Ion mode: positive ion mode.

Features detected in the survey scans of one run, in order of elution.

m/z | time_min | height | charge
256.954 | 2.54 | 2.7e3 | -
396.873 | 2.54 | 7.2e3 | 3
588.778 | 2.55 | 4.3e3 | 2
588.527 | 2.55 | 3.2e3 | 2
365.156 | 2.56 | 5.0e3 | 1
416.218 | 2.56 | 2.6e3 | 3
220.023 | 2.56 | 4.4e3 | -
470.011 | 2.56 | 2.4e3 | -
447.224 | 2.56 | 2.3e3 | 2
388.227 | 2.56 | 2.2e3 | -
147.090 | 2.57 | 4.4e3 | -
165.047 | 2.57 | 3.9e3 | -
585.300 | 2.57 | 3.1e3 | -
653.329 | 2.57 | 2.8e3 | -
585.052 | 2.57 | 2.5e3 | -
547.760 | 2.57 | 4.9e3 | 2
241.995 | 2.58 | 2.7e3 | -
239.969 | 2.58 | 8.8e3 | -
256.954 | 2.58 | 2.5e3 | -
417.828 | 2.58 | 2.3e3 | -
522.031 | 2.58 | 2.3e3 | -
472.289 | 2.59 | 3.4e3 | 2
358.198 | 2.59 | 3.0e3 | -
719.214 | 2.59 | 5.2e3 | -
583.277 | 2.59 | 5.2e3 | 2
718.786 | 2.59 | 4.9e3 | -
719.364 | 2.59 | 4.0e3 | -
522.278 | 2.59 | 2.9e3 | 2
471.755 | 2.59 | 2.3e3 | -
629.320 | 2.60 | 7.9e3 | -
718.931 | 2.60 | 7.6e3 | -
719.075 | 2.60 | 7.1e3 | -
629.192 | 2.60 | 4.9e3 | 2
629.443 | 2.60 | 4.8e3 | -
629.063 | 2.60 | 3.8e3 | 2
718.643 | 2.60 | 2.6e3 | 1
363.163 | 2.60 | 2.3e3 | -
578.431 | 2.60 | 1.4e4 | -
578.177 | 2.60 | 1.1e4 | 2
578.558 | 2.60 | 9.9e3 | -
456.233 | 2.60 | 7.4e3 | 2
838.415 | 2.60 | 4.6e3 | 3
950.090 | 2.60 | 3.9e3 | -
394.858 | 2.60 | 3.8e3 | -
776.891 | 2.60 | 3.5e3 | 3
694.782 | 2.60 | 3.4e3 | -
932.467 | 2.60 | 2.9e3 | -
838.245 | 2.60 | 2.7e3 | 3
932.667 | 2.60 | 2.4e3 | -
993.305 | 2.61 | 1.5e4 | 1
679.066 | 2.61 | 1.5e4 | -
993.905 | 2.61 | 1.4e4 | -
679.215 | 2.61 | 1.4e4 | -
578.304 | 2.61 | 1.3e4 | -
834.414 | 2.61 | 1.2e4 | -
792.075 | 2.61 | 1.1e4 | 3
678.928 | 2.61 | 1.0e4 | -
661.205 | 2.61 | 1.0e4 | -
679.354 | 2.61 | 9.8e3 | -
529.028 | 2.61 | 9.3e3 | -
924.884 | 2.61 | 9.3e3 | -
528.779 | 2.61 | 9.2e3 | 2
660.489 | 2.61 | 9.1e3 | 1
770.404 | 2.61 | 9.0e3 | 1
791.911 | 2.61 | 8.6e3 | 3
834.249 | 2.61 | 8.4e3 | 3
994.104 | 2.61 | 8.4e3 | -
924.478 | 2.61 | 8.0e3 | 1
925.080 | 2.61 | 6.4e3 | -
594.437 | 2.61 | 6.3e3 | -
594.314 | 2.61 | 6.0e3 | -
661.345 | 2.61 | 5.9e3 | -
715.501 | 2.61 | 5.6e3 | -
715.366 | 2.61 | 5.6e3 | -
621.826 | 2.61 | 5.5e3 | -
423.224 | 2.61 | 5.3e3 | -
679.502 | 2.61 | 5.3e3 | -
423.425 | 2.61 | 4.9e3 | -
678.779 | 2.61 | 4.9e3 | 1
578.054 | 2.61 | 4.8e3 | -
594.185 | 2.61 | 4.6e3 | 2
925.282 | 2.61 | 4.5e3 | -
950.485 | 2.61 | 4.1e3 | -
782.576 | 2.61 | 4.1e3 | 2
670.783 | 2.61 | 4.0e3 | 1
715.212 | 2.61 | 4.0e3 | -
791.746 | 2.61 | 3.9e3 | 1
594.562 | 2.61 | 3.8e3 | -
782.742 | 2.61 | 3.8e3 | -
950.296 | 2.61 | 3.7e3 | -
423.628 | 2.61 | 3.6e3 | -
835.082 | 2.61 | 3.6e3 | -
932.264 | 2.61 | 3.5e3 | -
394.851 | 2.61 | 3.4e3 | 3
695.072 | 2.61 | 3.4e3 | -
834.081 | 2.61 | 3.3e3 | -
671.209 | 2.61 | 3.3e3 | -
924.277 | 2.61 | 3.2e3 | -
679.641 | 2.61 | 3.2e3 | -
950.689 | 2.61 | 3.1e3 | -
777.394 | 2.61 | 3.1e3 | -
642.620 | 2.61 | 3.0e3 | -
998.097 | 2.61 | 3.0e3 | -
529.534 | 2.61 | 2.8e3 | -
840.735 | 2.61 | 2.8e3 | -
749.223 | 2.61 | 2.7e3 | 3
704.699 | 2.61 | 2.6e3 | 3
997.893 | 2.61 | 2.6e3 | -
932.066 | 2.61 | 2.5e3 | -
587.310 | 2.61 | 2.3e3 | -
798.404 | 2.61 | 2.3e3 | 3
652.807 | 2.61 | 1.2e4 | 2
924.676 | 2.61 | 9.6e3 | -
924.877 | 2.61 | 9.3e3 | -
834.749 | 2.61 | 8.3e3 | -
621.074 | 2.61 | 6.7e3 | 1
715.355 | 2.61 | 5.8e3 | -
777.057 | 2.61 | 5.4e3 | -
670.922 | 2.61 | 5.2e3 | -
993.103 | 2.61 | 5.0e3 | -
671.071 | 2.61 | 4.9e3 | -
715.642 | 2.61 | 4.4e3 | -
950.284 | 2.61 | 4.3e3 | -
642.342 | 2.61 | 3.8e3 | -
578.804 | 2.61 | 3.8e3 | -
642.477 | 2.61 | 3.6e3 | -
782.409 | 2.61 | 3.5e3 | 3
749.395 | 2.61 | 3.5e3 | -
621.948 | 2.61 | 2.9e3 | -
832.088 | 2.61 | 2.9e3 | -
715.783 | 2.61 | 2.9e3 | -
619.197 | 2.61 | 2.8e3 | -
782.905 | 2.61 | 2.8e3 | -
695.217 | 2.61 | 2.8e3 | -
587.181 | 2.61 | 2.5e3 | -
671.349 | 2.61 | 2.5e3 | -
695.358 | 2.61 | 2.2e3 | -
448.189 | 2.62 | 3.3e3 | 3
207.149 | 2.62 | 2.4e3 | -
314.606 | 2.62 | 9.0e3 | -
745.419 | 2.62 | 4.0e3 | -
392.188 | 2.62 | 2.6e3 | 2
373.216 | 2.62 | 2.6e3 | -
574.495 | 2.63 | 4.6e3 | -
574.694 | 2.63 | 3.2e3 | -
456.845 | 2.63 | 7.6e3 | -
456.645 | 2.63 | 6.2e3 | -
457.046 | 2.63 | 4.9e3 | -
570.807 | 2.63 | 4.9e3 | -
570.555 | 2.63 | 4.4e3 | 2
383.896 | 2.63 | 3.2e3 | -
574.291 | 2.63 | 3.0e3 | -
575.339 | 2.63 | 2.3e3 | 2
677.496 | 2.64 | 5.7e3 | -
592.937 | 2.64 | 4.2e3 | -
790.244 | 2.64 | 3.8e3 | 3
790.077 | 2.64 | 3.8e3 | 3
677.778 | 2.64 | 3.6e3 | -
593.187 | 2.64 | 2.7e3 | -
754.237 | 2.64 | 2.2e3 | -
677.639 | 2.64 | 5.3e3 | -
677.352 | 2.64 | 4.4e3 | -
593.066 | 2.64 | 3.6e3 | -
177.138 | 2.64 | 3.2e3 | -
677.789 | 2.64 | 3.2e3 | -
592.809 | 2.64 | 3.1e3 | -
320.123 | 2.64 | 2.9e3 | -
677.927 | 2.64 | 2.6e3 | -
565.800 | 2.64 | 2.4e3 | 2
565.929 | 2.64 | 2.4e3 | -
646.486 | 2.64 | 2.3e3 | -
390.803 | 2.65 | 2.8e3 | -
646.626 | 2.65 | 2.6e3 | -
725.396 | 2.65 | 2.5e3 | -
608.776 | 2.65 | 2.3e3 | 2
488.252 | 2.65 | 2.3e3 | -
371.229 | 2.65 | 1.3e4 | 1
371.224 | 2.66 | 1.3e4 | 1
409.179 | 2.66 | 3.4e3 | -
236.073 | 2.66 | 3.2e3 | -
494.270 | 2.66 | 2.9e3 | 2
89.507 | 2.66 | 2.6e3 | -
416.739 | 2.66 | 2.2e3 | 2
593.906 | 2.67 | 1.1e4 | -
594.108 | 2.67 | 9.2e3 | -
593.708 | 2.67 | 7.3e3 | 1
594.309 | 2.67 | 5.7e3 | -
742.130 | 2.67 | 4.6e3 | 2
741.878 | 2.67 | 2.8e3 | 2
603.310 | 2.67 | 2.8e3 | 2
512.205 | 2.67 | 5.8e3 | 3
706.371 | 2.67 | 4.4e3 | -
823.594 | 2.67 | 3.9e3 | -
495.259 | 2.67 | 3.9e3 | -
618.076 | 2.67 | 2.8e3 | -
823.424 | 2.67 | 2.7e3 | 3
823.929 | 2.67 | 2.7e3 | -
728.051 | 2.67 | 2.6e3 | -
594.507 | 2.67 | 2.4e3 | -
245.917 | 2.67 | 2.3e3 | -
617.823 | 2.67 | 2.2e3 | -
706.085 | 2.68 | 4.5e3 | -
667.092 | 2.68 | 4.5e3 | 2
706.228 | 2.68 | 4.4e3 | -
666.847 | 2.68 | 3.8e3 | 2
705.940 | 2.68 | 3.5e3 | -
699.856 | 2.68 | 3.2e3 | -
617.948 | 2.68 | 2.5e3 | -
618.199 | 2.68 | 2.3e3 | -
728.216 | 2.68 | 2.2e3 | -
699.358 | 2.68 | 7.6e3 | -
699.102 | 2.68 | 5.1e3 | 2
336.192 | 2.68 | 3.9e3 | -
687.319 | 2.68 | 2.8e3 | 2
215.125 | 2.69 | 1.4e4 | -
336.196 | 2.69 | 4.2e3 | -
377.145 | 2.69 | 4.0e3 | -
387.155 | 2.69 | 3.8e3 | -
433.194 | 2.69 | 3.5e3 | 3
272.186 | 2.69 | 1.5e4 | 1
417.452 | 2.69 | 5.2e3 | 2
814.915 | 2.69 | 5.2e3 | 2
417.701 | 2.69 | 4.8e3 | -
450.505 | 2.69 | 4.7e3 | -
556.264 | 2.69 | 4.2e3 | 3
537.611 | 2.69 | 2.9e3 | 3
258.133 | 2.69 | 2.6e3 | -
600.001 | 2.69 | 2.3e3 | 3
617.361 | 2.70 | 1.5e4 | 1
830.804 | 2.70 | 4.7e3 | -
450.251 | 2.70 | 4.6e3 | -
829.998 | 2.70 | 3.9e3 | 1
328.157 | 2.70 | 3.4e3 | -
553.786 | 2.70 | 3.2e3 | 2
195.963 | 2.70 | 2.4e3 | -
837.989 | 2.70 | 2.2e3 | -
147.091 | 2.70 | 1.2e4 | 1
830.195 | 2.70 | 6.9e3 | 1
787.117 | 2.70 | 4.0e3 | 2
554.037 | 2.70 | 3.7e3 | -
630.099 | 2.70 | 3.5e3 | -
688.335 | 2.70 | 3.3e3 | -
904.822 | 2.70 | 2.9e3 | -
792.982 | 2.70 | 2.7e3 | -
793.778 | 2.70 | 2.5e3 | -
905.224 | 2.70 | 2.4e3 | -
629.898 | 2.70 | 2.3e3 | -
953.700 | 2.70 | 2.2e3 | 2
947.961 | 2.71 | 1.1e4 | -
766.360 | 2.71 | 9.7e3 | -
766.764 | 2.71 | 9.2e3 | -
257.979 | 2.71 | 8.9e3 | -
830.400 | 2.71 | 8.3e3 | -
830.597 | 2.71 | 8.2e3 | -
957.947 | 2.71 | 7.2e3 | 2
787.372 | 2.71 | 6.6e3 | 2
957.695 | 2.71 | 6.3e3 | 2
766.962 | 2.71 | 6.1e3 | -
793.382 | 2.71 | 6.0e3 | -
793.183 | 2.71 | 5.8e3 | -
830.795 | 2.71 | 5.6e3 | -
330.202 | 2.71 | 4.2e3 | -
793.579 | 2.71 | 4.0e3 | -
763.362 | 2.71 | 3.0e3 | -
991.223 | 2.71 | 2.9e3 | 2
773.949 | 2.71 | 2.8e3 | -
774.351 | 2.71 | 2.7e3 | -
774.152 | 2.71 | 2.7e3 | -
967.446 | 2.71 | 2.6e3 | -
915.453 | 2.71 | 2.6e3 | -
541.283 | 2.71 | 2.5e3 | 2
763.574 | 2.71 | 2.5e3 | -
905.022 | 2.71 | 2.5e3 | -
967.178 | 2.71 | 2.4e3 | -
207.125 | 2.71 | 2.2e3 | -
766.565 | 2.71 | 1.1e4 | -
766.158 | 2.71 | 4.3e3 | 1
793.591 | 2.71 | 4.0e3 | -
953.958 | 2.71 | 3.2e3 | 2
755.365 | 2.71 | 3.0e3 | -
793.786 | 2.71 | 3.0e3 | -
755.566 | 2.71 | 3.0e3 | -
957.447 | 2.71 | 2.5e3 | -
493.788 | 2.72 | 2.5e3 | 2
486.753 | 2.72 | 2.4e3 | -
749.374 | 2.72 | 6.2e3 | 2
749.121 | 2.72 | 3.9e3 | 2
583.700 | 2.72 | 3.4e3 | -
681.673 | 2.72 | 3.2e3 | 3
583.904 | 2.72 | 2.6e3 | -
465.922 | 2.72 | 2.4e3 | 3
698.375 | 2.72 | 2.3e3 | 2
578.856 | 2.72 | 2.2e3 | -
511.760 | 2.73 | 5.7e3 | -
511.508 | 2.73 | 4.6e3 | 2
546.291 | 2.73 | 4.2e3 | 2
486.589 | 2.73 | 3.5e3 | 3
534.887 | 2.73 | 2.5e3 | -
691.802 | 2.73 | 2.4e3 | 2
573.309 | 2.73 | 6.4e3 | 2
491.933 | 2.73 | 5.2e3 | 3
623.295 | 2.73 | 4.2e3 | 2
497.007 | 2.73 | 3.1e3 | -
524.608 | 2.73 | 3.0e3 | 3
218.974 | 2.73 | 2.8e3 | -
622.798 | 2.74 | 6.2e3 | 2
496.754 | 2.74 | 2.8e3 | 2
737.390 | 2.74 | 2.3e3 | 2
683.003 | 2.74 | 2.2e3 | 3
478.236 | 2.74 | 1.5e4 | 2
637.311 | 2.74 | 6.9e3 | 3
413.883 | 2.74 | 6.0e3 | 3
556.298 | 2.74 | 4.6e3 | 3
563.329 | 2.74 | 3.6e3 | 1
271.916 | 2.74 | 2.9e3 | -
487.726 | 2.74 | 2.6e3 | 2
478.487 | 2.75 | 1.5e4 | -
447.566 | 2.75 | 5.2e3 | 3
478.990 | 2.75 | 4.0e3 | -
506.268 | 2.75 | 3.4e3 | 2
487.972 | 2.75 | 2.7e3 | -
400.584 | 2.75 | 2.4e3 | -
538.784 | 2.75 | 1.1e4 | 2
538.530 | 2.75 | 1.0e4 | 2
415.253 | 2.75 | 7.4e3 | 1
263.138 | 2.75 | 3.6e3 | -
431.229 | 2.75 | 3.4e3 | -
431.027 | 2.75 | 3.4e3 | -
236.999 | 2.75 | 2.9e3 | -
717.704 | 2.75 | 2.7e3 | 3
453.210 | 2.75 | 2.4e3 | -
258.130 | 2.75 | 2.3e3 | -
300.199 | 2.76 | 9.4e3 | 2
365.866 | 2.76 | 3.6e3 | -
548.287 | 2.76 | 3.0e3 | 2
384.874 | 2.76 | 6.7e3 | 3
360.237 | 2.76 | 5.0e3 | -
418.555 | 2.76 | 4.6e3 | 3
576.804 | 2.76 | 4.2e3 | 2
256.954 | 2.76 | 2.9e3 | -
343.542 | 2.76 | 2.8e3 | 3
220.023 | 2.77 | 3.6e3 | -
627.324 | 2.77 | 2.4e3 | -
397.228 | 2.78 | 8.7e3 | 2
356.686 | 2.78 | 3.7e3 | -
248.223 | 2.79 | 1.5e4 | 1
443.624 | 2.79 | 4.1e3 | -
441.786 | 2.79 | 3.6e3 | 2
554.281 | 2.79 | 2.8e3 | 2
644.990 | 2.79 | 2.6e3 | 3
542.287 | 2.79 | 5.6e3 | 2
236.992 | 2.79 | 3.1e3 | -
882.567 | 2.79 | 2.3e3 | 1
443.826 | 2.79 | 2.3e3 | -
498.947 | 2.80 | 3.6e3 | 3
698.698 | 2.80 | 2.4e3 | -
698.901 | 2.80 | 2.3e3 | -
446.245 | 2.80 | 2.2e3 | -
609.294 | 2.81 | 6.4e3 | 1
305.151 | 2.81 | 5.4e3 | 2
313.168 | 2.81 | 2.6e3 | -
409.200 | 2.81 | 2.6e3 | -
443.269 | 2.81 | 2.5e3 | -
588.314 | 2.81 | 2.3e3 | 2
529.964 | 2.81 | 2.3e3 | -
618.128 | 2.81 | 3.0e3 | 2
530.110 | 2.81 | 2.6e3 | -
741.542 | 2.81 | 2.5e3 | -
215.092 | 2.82 | 4.3e3 | -
526.790 | 2.82 | 3.5e3 | 2
167.549 | 2.82 | 3.2e3 | -
433.986 | 2.82 | 2.9e3 | 2
434.230 | 2.82 | 2.8e3 | -
704.398 | 2.82 | 2.5e3 | 2
618.454 | 2.82 | 2.3e3 | -
578.308 | 2.83 | 5.7e3 | 3
469.938 | 2.83 | 3.6e3 | 3
721.273 | 2.83 | 4.2e3 | 2
686.007 | 2.83 | 3.9e3 | 3
459.279 | 2.83 | 3.0e3 | -
631.347 | 2.83 | 2.3e3 | -
481.261 | 2.84 | 1.1e4 | 1
258.133 | 2.84 | 2.6e3 | -
740.251 | 2.84 | 2.5e3 | 2
601.984 | 2.84 | 2.4e3 | 3
619.310 | 2.84 | 2.4e3 | -
271.920 | 2.85 | 3.1e3 | -
451.992 | 2.85 | 2.3e3 | -
451.744 | 2.85 | 2.2e3 | -
245.914 | 2.85 | 2.2e3 | -
256.954 | 2.85 | 2.5e3 | -
717.990 | 2.86 | 3.3e3 | 3
241.995 | 2.86 | 2.7e3 | -
615.709 | 2.86 | 2.5e3 | -
578.252 | 2.86 | 5.2e3 | 3
538.274 | 2.86 | 2.4e3 | 2
594.613 | 2.87 | 4.9e3 | 3
433.943 | 2.87 | 4.4e3 | 2
434.192 | 2.87 | 3.8e3 | 2
470.253 | 2.87 | 3.2e3 | -
